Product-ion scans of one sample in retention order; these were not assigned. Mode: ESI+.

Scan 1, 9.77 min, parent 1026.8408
88.1139 2 | 100.1147 3 | 165.0916 1 |
307.2362 1 | 429.3733 27 | 430.3783 4 |
445.3657 13 | 446.3730 4 | 662.4745 1 |
939.7342 1 | 1026.8374 100

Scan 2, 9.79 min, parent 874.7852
83.0859 2 | 100.1131 21 | 563.5045 4 |
574.4921 1 | 577.5162 2 | 594.4591 1 |
595.4603 1 | 596.4755 2 | 620.4760 1 |
787.6042 1 | 857.7197 2 | 871.8947 1 |
871.9722 1 | 874.7762 100

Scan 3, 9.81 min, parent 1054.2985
147.0646 1 | 207.0323 1 | 221.0840 5 |
266.9999 1 | 281.0516 9 | 295.1026 2 |
341.0181 4 | 355.0699 18 | 369.1222 2 |
415.0370 2 | 429.0889 10 | 489.0595 1 |
503.1077 10 | 577.1245 3 | 1037.2642 4 |
1054.2942 100

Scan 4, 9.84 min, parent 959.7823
59.0626 4 | 88.1134 1 | 824.6885 1 |
874.6963 16 | 899.6665 30 | 900.6597 2 |
900.6860 1 | 901.7130 3 | 959.7899 100

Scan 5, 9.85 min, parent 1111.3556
74.0987 6 | 291.9626 1 | 355.0685 6 |
824.6595 6 | 986.7374 12 | 998.5346 3 |
1023.8314 2 | 1028.5563 5 | 1051.6177 12 |
1111.3601 100

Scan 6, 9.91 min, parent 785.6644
102.1299 1 | 184.0735 10 | 185.0779 1 |
503.4137 1 | 529.4202 1 | 531.4316 1 |
543.4401 1 | 785.6649 100

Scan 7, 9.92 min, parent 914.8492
88.1134 18 | 601.5183 19 | 603.5345 100 |
615.4970 8 | 897.7535 24

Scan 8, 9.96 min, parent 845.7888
243.2112 6 | 261.2214 11 | 262.2245 6 |
311.2587 5 | 313.2740 5 | 339.2902 4 |
545.4573 21 | 546.4603 37 | 547.4728 30 |
548.4760 54 | 549.4880 63 | 550.4910 100 |
571.4725 33 | 572.4760 66 | 573.4885 30 |
574.4913 60 | 575.5030 12 | 576.5071 24 |
578.5216 4 | 599.5045 20 | 600.5073 48 |
601.5194 9 | 602.5231 22 | 604.5389 6 |
810.7061 16 | 828.7162 66 | 843.0404 4

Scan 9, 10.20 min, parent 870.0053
88.0790 9 | 88.1158 25 | 89.1125 19 |
113.0956 11 | 312.2519 12 | 549.5078 31 |
553.4991 54 | 570.5526 32 | 571.4835 16 |
572.5706 100 | 582.5630 32 | 589.5949 16 |
596.5466 24 | 599.4994 65 | 770.7237 55 |
782.5637 14 | 855.7277 29

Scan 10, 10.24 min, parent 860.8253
263.2368 7 | 339.2889 4 | 561.4860 84 |
563.5015 100 | 565.5175 5 | 573.4871 17 |
575.5016 64 | 577.5170 10 | 587.5016 70 |
589.5178 25 | 601.5172 89 | 603.5338 15 |
825.7318 6 | 843.7424 32 | 858.0179 3

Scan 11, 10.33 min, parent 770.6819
83.0839 1 | 100.0733 1 | 100.1135 25 |
184.0720 7 | 342.1787 8 | 770.6776 100

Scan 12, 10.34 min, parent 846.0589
184.0718 16 | 546.5491 5 | 546.5721 5 |
548.4810 5 | 758.5557 100 | 828.8206 44

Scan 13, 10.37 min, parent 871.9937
236.2345 11 | 250.2473 16 | 252.2597 22 |
265.2715 36 | 550.4922 32 | 572.5659 41 |
572.5980 49 | 573.4916 25 | 574.5027 25 |
575.4824 8 | 575.5201 66 | 577.5063 25 |
597.4904 17 | 598.4775 17 | 598.6035 75 |
600.6055 17 | 600.6263 25 | 601.5179 25 |
602.5189 25 | 772.7812 38 | 784.5710 29 |
854.7330 100

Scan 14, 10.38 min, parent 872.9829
551.5046 4 | 573.4887 27 | 575.5036 100 |
577.5178 25 | 599.5031 76 | 601.5213 21 |
837.7429 4 | 855.7436 36

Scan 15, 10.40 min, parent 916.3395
610.8720 8 | 611.8791 66 | 612.8859 60 |
613.8917 26 | 614.8934 3 | 916.3388 100

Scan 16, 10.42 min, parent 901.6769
263.2383 5 | 265.2536 3 | 289.2535 4 |
339.2906 6 | 340.2932 3 | 575.5041 5 |
576.5074 8 | 577.5199 19 | 578.5231 31 |
599.5036 34 | 600.5071 57 | 601.5187 75 |
602.5213 100 | 603.5344 70 | 604.5373 93 |
605.5518 10 | 606.5529 18 | 627.5352 17 |
628.5386 36 | 866.7681 14 | 884.7780 80 |
898.9217 5

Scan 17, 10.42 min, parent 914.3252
203.1807 1 | 264.2703 2 | 265.2759 1 |
287.2357 1 | 578.5262 1 | 591.5303 2 |
591.5471 1 | 592.5375 6 | 599.5089 1 |
600.5030 2 | 601.5215 2 | 601.5430 1 |
602.5203 2 | 603.5328 2 | 604.5417 4 |
608.8521 2 | 609.8654 26 | 610.8726 29 |
611.8740 22 | 612.8834 10 | 613.5037 1 |
613.8918 5 | 614.5272 2 | 615.5369 1 |
615.6253 4 | 616.5373 1 | 617.5403 1 |
626.5235 3 | 627.5239 1 | 628.5338 1 |
884.7778 2 | 895.8633 17 | 896.7715 2 |
897.7996 1 | 901.8070 2 | 914.3249 100

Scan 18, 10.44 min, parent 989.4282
88.0800 1 | 88.1133 8 | 89.1149 2 |
100.1145 1 | 102.1249 1 | 143.1121 1 |
589.5148 1 | 649.5112 2 | 883.8477 2 |
889.8690 2 | 889.8991 2 | 907.7712 15 |
907.8151 1 | 929.6885 1 | 929.7230 1 |
931.7391 1 | 931.7723 10 | 945.7606 5 |
954.6178 1 | 989.4213 100

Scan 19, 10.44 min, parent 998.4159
88.0771 2 | 88.1130 13 | 89.1146 1 |
89.1241 1 | 100.1126 5 | 116.1443 2 |
281.0496 1 | 341.0236 4 | 355.0750 5 |
371.1005 2 | 429.1043 1 | 625.5191 1 |
627.5000 1 | 651.5450 1 | 932.7770 2 |
938.6981 1 | 998.4180 100

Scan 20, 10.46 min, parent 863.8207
549.4868 3 | 550.4888 5 | 552.5085 3 |
561.4836 8 | 562.4893 16 | 563.5020 55 |
564.5063 96 | 565.5175 33 | 566.5212 61 |
575.5031 29 | 576.5071 60 | 577.5165 30 |
578.5212 58 | 589.5174 47 | 590.5213 100 |
591.5352 6 | 592.5368 15 | 603.5338 12 |
604.5374 40 | 606.5526 5 | 846.7559 11

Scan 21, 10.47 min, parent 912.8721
203.1766 5 | 262.2550 4 | 264.2676 18 |
269.2253 6 | 287.2359 10 | 327.2872 5 |
339.2889 4 | 544.5046 4 | 565.5158 37 |
589.5148 8 | 591.5320 100 | 593.5468 7 |
599.5023 19 | 601.5219 7 | 603.5240 5 |
611.4980 10 | 612.6053 7 | 613.5170 28 |
614.6256 14 | 615.5344 27 | 617.5445 6 |
625.5178 30 | 627.5309 14 | 628.5971 6 |
630.6155 35 | 632.6334 57 | 639.5321 12 |
830.7242 15 | 877.7678 6 | 894.8586 75 |
895.7803 42 | 905.7505 9 | 912.8854 23

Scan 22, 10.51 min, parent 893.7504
59.0639 6 | 60.0680 1 | 60.0832 1 |
323.1115 1 | 551.4974 10 | 576.3653 3 |
577.5177 20 | 578.5268 1 | 593.5485 2 |
596.5507 2 | 620.5667 1 | 828.6597 5 |
828.6938 1 | 833.7531 8 | 833.7895 1 |
858.6898 5 | 858.7084 3 | 858.7360 1 |
875.8713 1 | 876.7099 1 | 876.7979 2 |
893.7584 100

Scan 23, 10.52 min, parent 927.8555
203.1789 6 | 269.2264 7 | 270.2300 4 |
287.2367 12 | 288.2401 6 | 339.2907 8 |
340.2919 4 | 341.3052 7 | 342.3105 4 |
578.5228 4 | 580.5396 3 | 603.5355 10 |
604.5374 19 | 605.5500 56 | 606.5538 100 |
625.5198 18 | 626.5230 37 | 627.5371 21 |
628.5387 41 | 653.5511 3 | 654.5502 9 |
892.7867 3 | 910.7934 40

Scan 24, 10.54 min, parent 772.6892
83.0845 3 | 100.1125 40 | 184.0723 8 |
343.1966 6 | 344.1981 2 | 370.3415 4 |
772.7000 100

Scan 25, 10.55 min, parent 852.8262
550.4940 5 | 551.5014 24 | 552.5067 58 |
553.5098 55 | 577.5187 26 | 578.5228 86 |
579.5262 100 | 580.5380 4 | 581.5439 4 |
607.5594 4

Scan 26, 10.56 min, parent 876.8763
239.2367 3 | 265.2521 8 | 313.2739 4 |
339.2897 4 | 575.5010 42 | 577.5160 100 |
578.5264 4 | 578.9042 4 | 579.0915 7 |
579.5289 34 | 603.5317 89 | 605.1417 3 |
605.5407 14 | 859.7755 20 | 874.0029 6

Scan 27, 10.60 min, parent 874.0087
551.4971 3 | 552.5028 6 | 573.4881 14 |
574.4909 31 | 574.5883 18 | 575.5049 53 |
576.5072 100 | 576.6199 3 | 577.5143 8 |
577.5346 3 | 578.5217 18 | 591.5345 13 |
599.5016 28 | 600.5089 71 | 601.5043 6 |
601.5277 8 | 602.5222 17 | 602.5468 3 |
603.5480 5 | 786.5961 8 | 838.7228 5 |
856.7482 55 | 856.8515 5

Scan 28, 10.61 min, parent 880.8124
184.0705 1 | 215.1359 1 | 232.1362 1 |
369.3524 1 | 370.3533 1 | 550.5038 1 |
551.4958 1 | 551.5235 1 | 554.5077 1 |
576.5071 2 | 577.5117 4 | 578.5220 7 |
579.5254 12 | 580.5286 15 | 581.5333 10 |
582.5411 3 | 583.5430 1 | 600.5294 1 |
604.5391 2 | 605.5324 5 | 606.5425 11 |
607.5499 7 | 608.5693 1 | 609.5675 2 |
666.6285 1 | 845.7601 1 | 863.7888 1 |
877.9730 1 | 880.8087 100

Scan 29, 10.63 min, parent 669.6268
369.3511 25 | 370.3552 82 | 371.3593 100 |
372.3629 46 | 669.6283 56

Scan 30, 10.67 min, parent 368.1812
109.1004 74 | 173.1275 23 | 351.2387 100 |
368.1800 34

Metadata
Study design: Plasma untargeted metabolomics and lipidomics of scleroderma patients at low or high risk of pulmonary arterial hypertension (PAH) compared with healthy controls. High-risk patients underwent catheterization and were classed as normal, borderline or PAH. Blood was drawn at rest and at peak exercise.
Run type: pooled QC
Method: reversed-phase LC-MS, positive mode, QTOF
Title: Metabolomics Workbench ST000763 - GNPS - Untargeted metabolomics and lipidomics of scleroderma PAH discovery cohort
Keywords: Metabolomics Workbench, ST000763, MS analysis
